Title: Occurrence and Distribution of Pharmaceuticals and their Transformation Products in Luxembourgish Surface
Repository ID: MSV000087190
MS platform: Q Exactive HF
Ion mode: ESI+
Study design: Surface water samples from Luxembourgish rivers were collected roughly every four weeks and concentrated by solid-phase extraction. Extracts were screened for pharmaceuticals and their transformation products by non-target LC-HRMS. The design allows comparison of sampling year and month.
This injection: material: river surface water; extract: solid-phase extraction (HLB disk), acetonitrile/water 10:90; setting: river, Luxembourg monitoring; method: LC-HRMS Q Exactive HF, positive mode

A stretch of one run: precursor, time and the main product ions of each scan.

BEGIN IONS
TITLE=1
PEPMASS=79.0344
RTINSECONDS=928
61.0108 34
62.0187 9
62.9901 4
63.9979 100
END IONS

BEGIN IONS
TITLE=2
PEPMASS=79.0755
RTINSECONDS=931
61.0109 34
62.0187 8
62.9901 4
63.9979 100
END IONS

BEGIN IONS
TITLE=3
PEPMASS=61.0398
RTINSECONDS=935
61.0109 10
61.0399 21
61.0650 100
END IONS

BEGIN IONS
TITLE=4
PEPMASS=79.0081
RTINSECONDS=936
61.0109 34
62.0187 8
62.9901 3
63.9979 100
END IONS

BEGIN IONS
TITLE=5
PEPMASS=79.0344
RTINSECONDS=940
61.0108 35
62.0186 8
62.9901 4
63.9978 100
END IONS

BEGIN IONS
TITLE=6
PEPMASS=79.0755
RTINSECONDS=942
61.0108 35
62.0186 9
62.9901 4
63.9978 100
END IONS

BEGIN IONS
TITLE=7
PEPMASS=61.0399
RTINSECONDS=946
61.0109 10
61.0399 20
61.0650 100
END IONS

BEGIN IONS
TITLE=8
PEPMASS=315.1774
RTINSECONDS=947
177.0886 100
207.0992 29
254.2116 15
269.1538 5
269.1899 3
297.1488 4
297.1852 4
315.1779 26
END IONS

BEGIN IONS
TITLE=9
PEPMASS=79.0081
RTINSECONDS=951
61.0108 35
62.0187 8
62.9901 4
63.9979 100
END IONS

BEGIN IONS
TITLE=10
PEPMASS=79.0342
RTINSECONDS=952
61.0108 35
62.0187 9
62.9901 4
63.9979 100
END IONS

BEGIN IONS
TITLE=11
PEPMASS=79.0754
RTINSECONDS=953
61.0108 34
62.0187 8
62.9901 3
63.9979 100
END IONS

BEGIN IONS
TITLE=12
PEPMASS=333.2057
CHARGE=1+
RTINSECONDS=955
107.0858 11
135.0807 13
227.1430 13
241.1589 17
269.1535 15
269.1898 16
273.1479 14
273.1849 13
287.1643 30
287.2007 23
297.1852 15
315.1590 22
315.1951 43
333.2045 100
END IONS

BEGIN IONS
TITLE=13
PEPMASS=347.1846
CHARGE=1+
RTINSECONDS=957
109.1014 6
165.0917 7
185.1329 6
213.1278 6
255.1742 6
269.1539 7
283.1693 17
287.1648 9
301.1796 14
311.1642 9
329.1375 9
329.1740 26
329.2112 8
347.1837 100
END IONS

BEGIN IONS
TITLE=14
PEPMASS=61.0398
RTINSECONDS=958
61.0109 10
61.0399 19
61.0650 100
END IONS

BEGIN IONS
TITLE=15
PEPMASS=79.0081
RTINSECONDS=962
61.0108 34
62.0187 8
62.9901 4
63.9979 100
END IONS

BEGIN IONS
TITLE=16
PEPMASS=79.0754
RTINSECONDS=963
61.0108 35
62.0187 8
62.9901 4
63.9979 100
END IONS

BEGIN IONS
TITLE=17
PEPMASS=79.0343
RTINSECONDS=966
61.0108 35
62.0187 8
62.9901 4
63.9979 100
END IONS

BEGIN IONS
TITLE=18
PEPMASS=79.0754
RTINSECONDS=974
61.0108 34
62.0187 9
62.9901 4
63.9979 100
END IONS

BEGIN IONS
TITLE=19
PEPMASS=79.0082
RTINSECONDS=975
61.0108 35
62.0187 8
62.9901 4
63.9979 100
END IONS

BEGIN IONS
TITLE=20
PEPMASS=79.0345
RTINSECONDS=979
61.0108 35
62.0187 9
62.9901 4
63.9979 100
END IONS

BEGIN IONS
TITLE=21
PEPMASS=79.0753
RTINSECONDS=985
61.0108 35
62.0187 9
62.9901 4
63.9979 100
END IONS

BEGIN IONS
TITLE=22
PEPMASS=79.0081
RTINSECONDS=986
61.0108 35
62.0186 9
62.9901 4
63.9979 100
END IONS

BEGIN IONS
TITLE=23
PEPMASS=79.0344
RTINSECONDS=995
61.0108 35
62.0187 8
62.9901 3
63.9979 100
END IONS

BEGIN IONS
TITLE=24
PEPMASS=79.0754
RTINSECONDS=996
61.0109 34
62.0187 9
62.9901 4
63.9979 100
END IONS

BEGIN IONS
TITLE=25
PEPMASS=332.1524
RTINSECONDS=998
107.0861 26
121.1014 26
149.0964 22
158.1052 24
202.1313 22
217.1593 30
226.1677 23
239.2849 21
268.1785 25
286.1884 75
302.7047 21
304.1089 47
314.1818 56
332.1541 100
END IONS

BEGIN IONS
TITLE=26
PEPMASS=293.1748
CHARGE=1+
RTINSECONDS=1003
85.0649 9
95.0857 9
107.0856 6
123.0807 7
137.0961 6
171.1174 5
173.0963 6
201.1642 11
211.1486 9
229.1590 38
247.1696 47
257.1538 7
275.1636 17
293.1730 100
END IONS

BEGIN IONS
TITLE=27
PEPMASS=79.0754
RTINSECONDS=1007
61.0108 34
62.0186 9
62.9901 4
63.9979 100
END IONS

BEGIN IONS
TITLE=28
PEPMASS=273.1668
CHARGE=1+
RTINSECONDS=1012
95.0857 3
145.1014 2
157.1014 2
171.1173 3
185.1325 3
199.1486 2
212.2010 3
213.1276 2
213.1644 2
227.1436 5
227.1795 4
255.1381 56
255.1731 4
273.1673 100
END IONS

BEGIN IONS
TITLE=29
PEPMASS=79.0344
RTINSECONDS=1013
61.0108 35
62.0187 8
62.9901 4
63.9979 100
END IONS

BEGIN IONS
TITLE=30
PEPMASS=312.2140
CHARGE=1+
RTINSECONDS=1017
250.1779 100
282.2041 25
END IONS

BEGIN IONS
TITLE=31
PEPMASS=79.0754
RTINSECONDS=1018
61.0108 36
62.0187 9
62.9901 4
63.9979 100
END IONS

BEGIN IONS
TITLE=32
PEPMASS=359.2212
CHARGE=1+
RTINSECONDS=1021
67.0544 6
95.0856 6
109.1014 100
119.0857 8
127.1119 7
133.1015 10
137.0961 7
143.0856 7
161.0964 24
189.0914 16
313.1797 7
341.1741 12
341.2109 16
359.2200 76
END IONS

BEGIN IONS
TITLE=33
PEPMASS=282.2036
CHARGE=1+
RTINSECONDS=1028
250.1780 100
282.2059 12
END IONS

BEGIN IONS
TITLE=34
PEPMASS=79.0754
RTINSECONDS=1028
61.0109 34
62.0187 8
62.9901 4
63.9979 100
END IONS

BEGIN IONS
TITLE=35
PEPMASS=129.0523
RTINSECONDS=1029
72.0151 83
117.9893 100
END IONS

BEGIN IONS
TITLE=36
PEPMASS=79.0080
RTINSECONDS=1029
61.0109 35
62.0187 8
62.9901 4
63.9979 100
END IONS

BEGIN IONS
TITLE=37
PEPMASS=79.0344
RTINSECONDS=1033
61.0108 35
62.0186 8
62.9901 4
63.9979 100
END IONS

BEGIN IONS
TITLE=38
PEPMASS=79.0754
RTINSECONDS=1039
61.0108 34
62.0186 8
62.9901 3
63.9979 100
END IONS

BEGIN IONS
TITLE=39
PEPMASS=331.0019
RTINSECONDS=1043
59.0494 3
98.9843 35
145.0650 7
171.0806 3
203.1068 100
215.1068 7
227.1434 9
243.1749 3
267.1746 7
285.1481 4
285.1850 17
299.1619 7
313.1795 17
END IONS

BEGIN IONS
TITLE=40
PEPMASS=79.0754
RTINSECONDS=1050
61.0108 35
62.0186 8
62.9901 3
63.9979 100
END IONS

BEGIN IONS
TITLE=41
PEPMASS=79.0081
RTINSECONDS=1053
61.0109 35
62.0187 8
62.9901 4
63.9979 100
END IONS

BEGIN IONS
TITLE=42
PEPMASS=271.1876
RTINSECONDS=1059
157.1013 3
159.1173 3
183.1172 3
185.1328 3
197.1329 3
211.1118 5
211.1484 5
225.1640 5
229.1591 3
240.2320 4
253.1228 3
253.1591 5
253.1956 6
271.1880 100
END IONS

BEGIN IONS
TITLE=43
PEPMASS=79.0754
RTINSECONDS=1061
61.0108 35
62.0187 9
62.9901 4
63.9979 100
END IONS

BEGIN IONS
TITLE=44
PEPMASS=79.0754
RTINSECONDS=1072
61.0108 35
62.0187 8
62.9901 4
63.9979 100
END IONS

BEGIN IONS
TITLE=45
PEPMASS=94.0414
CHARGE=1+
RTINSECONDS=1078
53.0389 1
65.0388 2
66.0466 17
92.0578 1
94.0415 100
END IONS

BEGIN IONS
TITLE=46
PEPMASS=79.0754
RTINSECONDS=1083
61.0108 35
62.0187 8
62.9901 4
63.9979 100
END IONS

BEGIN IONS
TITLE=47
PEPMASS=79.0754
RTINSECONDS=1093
61.0108 35
62.0187 8
62.9901 4
63.9979 100
END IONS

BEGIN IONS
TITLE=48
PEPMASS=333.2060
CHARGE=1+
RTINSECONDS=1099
95.0856 6
107.0856 6
109.1013 7
119.0857 6
121.1013 7
135.1168 8
137.1328 8
234.1615 13
241.1950 6
269.1901 10
287.2003 21
297.1850 6
315.1950 19
333.2046 100
END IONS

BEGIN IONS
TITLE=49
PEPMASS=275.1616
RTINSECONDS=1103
95.0857 7
105.0701 6
109.1015 8
121.1013 6
133.0761 5
147.1171 6
173.1327 7
201.1277 5
215.1795 5
229.1591 7
229.1955 7
257.1526 9
257.1900 9
275.1624 100
END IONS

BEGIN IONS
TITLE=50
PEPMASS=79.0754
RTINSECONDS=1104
61.0108 35
62.0187 8
62.9901 4
63.9979 100
END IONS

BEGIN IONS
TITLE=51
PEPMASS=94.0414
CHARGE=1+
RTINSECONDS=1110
53.0389 3
65.0388 3
66.0466 19
92.0578 1
94.0415 100
END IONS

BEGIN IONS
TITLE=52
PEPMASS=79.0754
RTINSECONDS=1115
61.0109 34
62.0187 8
62.9901 4
63.9979 100
END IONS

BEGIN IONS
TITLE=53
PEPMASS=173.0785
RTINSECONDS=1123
111.0442 4
116.9663 5
130.9820 9
131.0858 5
144.9977 10
145.1013 5
155.0705 4
156.9977 7
159.0133 100
173.0788 89
END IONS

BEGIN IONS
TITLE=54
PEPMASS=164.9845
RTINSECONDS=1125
86.9930 6
95.0494 4
95.0858 5
101.0086 13
104.9636 8
105.0035 10
109.1015 5
119.0192 100
119.0859 5
123.0441 4
133.0348 29
137.0298 26
137.0963 4
151.0456 9
END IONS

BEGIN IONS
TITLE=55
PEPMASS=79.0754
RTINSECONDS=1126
61.0108 34
62.0187 8
62.9901 4
63.9979 100
END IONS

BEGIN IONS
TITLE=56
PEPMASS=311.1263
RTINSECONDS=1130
142.9388 100
311.1283 9
END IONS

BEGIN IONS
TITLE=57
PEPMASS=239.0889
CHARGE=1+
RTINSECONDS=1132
81.0700 5
95.0857 6
109.1014 4
119.0859 4
121.1013 4
169.1013 9
179.1431 4
183.1174 9
197.0968 5
197.1329 8
211.1485 6
225.0427 7
225.0549 5
239.0894 100
END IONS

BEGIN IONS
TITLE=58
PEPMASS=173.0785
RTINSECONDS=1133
111.0443 4
116.9663 5
130.9821 9
131.0858 4
144.9977 9
145.1013 4
155.0706 4
156.9978 6
159.0134 98
173.0789 100
END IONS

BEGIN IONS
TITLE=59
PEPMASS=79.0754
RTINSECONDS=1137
61.0109 34
62.0187 8
62.9901 4
63.9979 100
END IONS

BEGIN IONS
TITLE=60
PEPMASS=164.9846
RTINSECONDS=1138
86.9929 5
101.0085 12
104.9636 9
105.0035 11
119.0192 100
119.0859 4
122.9742 3
123.0141 4
133.0347 36
137.0298 31
137.0965 4
151.0455 10
END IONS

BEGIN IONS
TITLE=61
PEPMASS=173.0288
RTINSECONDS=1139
111.0442 4
116.9664 6
130.9820 9
131.0857 4
144.9977 11
145.1014 3
155.0705 4
156.9977 6
159.0134 100
173.0291 26
END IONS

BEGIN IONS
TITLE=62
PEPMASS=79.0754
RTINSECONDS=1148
61.0109 34
62.0187 9
62.9901 3
63.9979 100
END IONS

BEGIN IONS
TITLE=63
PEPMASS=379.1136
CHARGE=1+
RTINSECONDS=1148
90.9768 4
142.9388 49
308.2950 4
311.1265 100
END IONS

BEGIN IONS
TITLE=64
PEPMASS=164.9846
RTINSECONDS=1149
86.9927 6
101.0085 12
104.9636 6
105.0034 12
119.0191 100
123.0140 3
133.0347 32
137.0296 33
151.0453 10
END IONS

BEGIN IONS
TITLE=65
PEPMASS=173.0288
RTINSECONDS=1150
111.0443 3
116.9663 5
130.9820 10
131.0856 4
144.9977 10
156.9977 6
159.0134 100
173.0291 28
END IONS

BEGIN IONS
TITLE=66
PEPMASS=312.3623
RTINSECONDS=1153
142.9388 39
143.9379 2
312.3626 100
END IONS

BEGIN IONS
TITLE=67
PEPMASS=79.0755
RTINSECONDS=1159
61.0108 34
62.0187 8
62.9901 4
63.9979 100
END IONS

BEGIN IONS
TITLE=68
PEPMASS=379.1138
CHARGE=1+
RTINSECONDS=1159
90.9770 3
142.9388 46
143.0317 20
303.2301 4
311.1266 100
END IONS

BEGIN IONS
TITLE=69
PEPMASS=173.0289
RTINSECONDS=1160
111.0443 4
116.9663 5
130.9820 10
131.0856 4
144.9977 10
155.0706 4
156.9977 5
159.0134 100
173.0292 28
END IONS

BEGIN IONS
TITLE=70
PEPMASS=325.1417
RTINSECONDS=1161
142.9388 100
325.1444 5
END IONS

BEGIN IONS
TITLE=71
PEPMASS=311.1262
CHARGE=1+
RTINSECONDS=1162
142.9388 100
311.1266 34
END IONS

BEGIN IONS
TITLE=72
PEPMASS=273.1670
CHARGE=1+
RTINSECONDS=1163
227.1795 3
255.1744 100
273.1676 78
END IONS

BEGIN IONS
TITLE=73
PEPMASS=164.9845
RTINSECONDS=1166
86.9928 6
101.0085 15
104.9635 8
105.0035 12
119.0191 100
119.0858 5
122.9741 4
133.0348 36
137.0297 26
151.0453 10
END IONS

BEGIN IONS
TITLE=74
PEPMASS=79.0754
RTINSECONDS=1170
61.0108 35
62.0186 8
62.9901 4
63.9979 100
END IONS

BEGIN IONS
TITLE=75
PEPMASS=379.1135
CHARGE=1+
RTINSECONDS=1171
57.0702 3
89.0599 5
90.9768 4
142.9388 47
311.1266 100
END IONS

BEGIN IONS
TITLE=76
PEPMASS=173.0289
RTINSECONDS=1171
116.9664 5
130.9821 9
144.9977 10
155.0705 3
156.9978 5
159.0134 100
173.0291 26
END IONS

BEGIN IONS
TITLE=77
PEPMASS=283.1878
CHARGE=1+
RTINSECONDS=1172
57.0702 3
81.0701 3
89.0600 3
95.0858 4
109.1015 3
157.1018 3
195.0806 3
223.0761 6
227.1439 3
241.1583 3
251.1809 4
265.1586 4
265.1955 5
283.1883 100
END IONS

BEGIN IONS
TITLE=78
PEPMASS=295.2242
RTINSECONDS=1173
81.0699 13
90.9768 21
95.0858 14
109.1013 13
121.1014 11
133.0648 9
147.1168 9
149.1324 7
189.0914 8
211.0868 7
249.1637 10
277.2159 9
281.1180 15
295.2248 100
END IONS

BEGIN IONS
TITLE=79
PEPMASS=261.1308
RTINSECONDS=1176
81.0701 1
93.0703 1
95.0857 2
109.1014 1
121.1010 1
135.1171 1
159.1171 2
173.1332 1
187.1492 1
201.1644 2
215.1799 2
243.1755 1
243.2114 1
261.1310 100
END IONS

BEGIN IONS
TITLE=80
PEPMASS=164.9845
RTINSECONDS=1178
68.9823 4
86.9929 5
101.0085 14
104.9636 7
105.0034 12
109.1014 3
119.0192 100
119.0858 4
133.0348 37
137.0297 29
151.0456 11
END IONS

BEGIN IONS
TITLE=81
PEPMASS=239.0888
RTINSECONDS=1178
56.9376 3
71.9814 3
85.1011 4
95.0856 6
109.1016 4
147.1829 4
169.1018 7
191.8355 3
197.1327 7
221.1529 4
239.0895 100
END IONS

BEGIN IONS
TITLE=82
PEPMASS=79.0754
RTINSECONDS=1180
61.0109 34
62.0187 8
62.9901 4
63.9979 100
END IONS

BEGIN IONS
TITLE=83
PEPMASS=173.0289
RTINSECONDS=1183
116.9664 5
130.9821 10
131.0858 3
144.9978 10
156.9978 6
159.0135 100
173.0292 25
END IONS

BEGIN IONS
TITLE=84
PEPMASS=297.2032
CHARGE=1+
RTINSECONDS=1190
52.0679 4
81.0700 7
95.0856 8
102.0908 4
124.0443 5
149.0234 8
213.1011 4
239.0514 5
251.1794 9
279.2092 6
280.1269 5
283.0321 5
295.1822 4
297.2037 100
END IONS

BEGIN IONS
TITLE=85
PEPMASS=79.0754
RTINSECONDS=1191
61.0109 34
62.0187 8
62.9901 4
63.9979 100
END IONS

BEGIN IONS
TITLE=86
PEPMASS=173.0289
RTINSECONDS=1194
116.9663 5
130.9821 10
144.9977 10
156.9978 6
159.0134 100
173.0292 31
END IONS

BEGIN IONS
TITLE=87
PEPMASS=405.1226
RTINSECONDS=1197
56.0649 24
62.9820 24
122.9603 21
138.0020 27
139.8314 22
182.9071 26
233.8301 23
269.1487 31
337.0851 28
389.3459 23
405.1229 100
END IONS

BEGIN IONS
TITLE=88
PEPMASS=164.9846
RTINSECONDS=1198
86.9929 5
101.0086 13
104.9635 5
105.0035 13
119.0192 100
123.0140 3
133.0348 37
137.0298 31
151.0454 13
END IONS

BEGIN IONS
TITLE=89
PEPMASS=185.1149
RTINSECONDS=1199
59.9084 4
60.9248 4
68.9907 5
97.8979 4
129.0186 14
139.0423 13
143.0860 5
157.1015 5
178.2159 4
185.1152 100
END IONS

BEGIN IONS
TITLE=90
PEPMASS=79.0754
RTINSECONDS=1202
61.0109 34
62.0187 8
62.9902 4
63.9979 100
END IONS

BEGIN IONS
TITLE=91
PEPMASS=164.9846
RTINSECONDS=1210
86.9929 5
101.0085 12
104.9636 4
105.0036 11
119.0191 100
123.0140 3
133.0347 34
137.0297 28
151.0455 9
END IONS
